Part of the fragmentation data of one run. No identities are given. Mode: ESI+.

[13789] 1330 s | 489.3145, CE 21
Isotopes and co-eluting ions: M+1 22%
mz = [133.0859,163.9267,177.1121,221.1382,377.1875,429.7193,433.2489,480.7974,481.3026,489.3145]
intensity = [20,8,20,8,11,8,13,12,13,100]

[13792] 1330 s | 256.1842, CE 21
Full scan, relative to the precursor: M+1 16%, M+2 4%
mz = [120.0031,125.1072,194.0092,256.1841]
intensity = [2,1,7,100]

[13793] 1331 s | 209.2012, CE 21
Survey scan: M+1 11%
mz = [149.0234,209.2011]
intensity = [2,100]

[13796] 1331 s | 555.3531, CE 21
mz = [133.0859,177.1125,199.1261,202.0904,221.1385,222.2234,247.1555,546.8397,547.3438,555.3535]
intensity = [33,20,9,9,8,8,7,8,11,100]

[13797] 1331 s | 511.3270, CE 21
mz = [133.0857,158.9644,221.1374,287.7352,356.9061,375.9117,502.8138,503.3121,511.3279]
intensity = [39,20,18,17,14,16,22,17,100]

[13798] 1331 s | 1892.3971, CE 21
mz = [160.3661,207.9503,209.2976,233.3995,261.1307,321.9508,538.6128,847.6611,910.0674,999.5920]
intensity = [92,90,95,87,84,100,89,95,93,88]

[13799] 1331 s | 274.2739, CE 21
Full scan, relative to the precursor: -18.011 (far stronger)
mz = [79.0959,83.8837,274.2741]
intensity = [4,5,100]

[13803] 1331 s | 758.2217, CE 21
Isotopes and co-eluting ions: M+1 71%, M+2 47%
mz = [221.0848,281.0513,299.0617,341.0187,355.0703,359.0293,415.0364,429.0887,503.1073,758.2220]
intensity = [10,16,33,11,11,13,11,13,14,100]

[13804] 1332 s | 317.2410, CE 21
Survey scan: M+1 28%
mz = [62.9222,72.0959,74.0639,90.9337,102.1279,120.0033,160.0290,299.1413]
intensity = [35,31,32,27,100,57,30,29]

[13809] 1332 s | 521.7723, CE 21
mz = [58.9939,128.8969,129.9950,323.0624,330.8449,412.8443,466.2380,473.1529,495.2361]
intensity = [26,34,28,29,100,30,33,27,34]

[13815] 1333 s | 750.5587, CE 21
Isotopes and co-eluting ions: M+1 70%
mz = [88.1121,88.8976,117.1035,146.8902,183.8608,205.7655,238.9045,261.2378,379.1114,750.5585]
intensity = [100,6,7,6,6,6,6,5,6,62]

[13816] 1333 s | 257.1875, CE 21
mz = [95.0040,122.0526,158.0631,195.0123,196.0052,214.9487,257.1875]
intensity = [2,2,2,5,4,2,100]

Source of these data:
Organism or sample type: Homo sapiens; human cytomegalovirus
Acquired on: Thermo Orbitrap Exploris 240
Preparation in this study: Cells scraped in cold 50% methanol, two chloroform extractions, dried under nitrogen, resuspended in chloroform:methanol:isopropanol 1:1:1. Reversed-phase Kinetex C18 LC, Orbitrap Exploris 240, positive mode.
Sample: material: cultured primary fibroblast cells; method: positive mode, reversed phase C18; time: 72 hours post infection; strain: primary human foreskin fibroblasts (HFF); treatment: HCMV infection with vehicle (water)
Dataset: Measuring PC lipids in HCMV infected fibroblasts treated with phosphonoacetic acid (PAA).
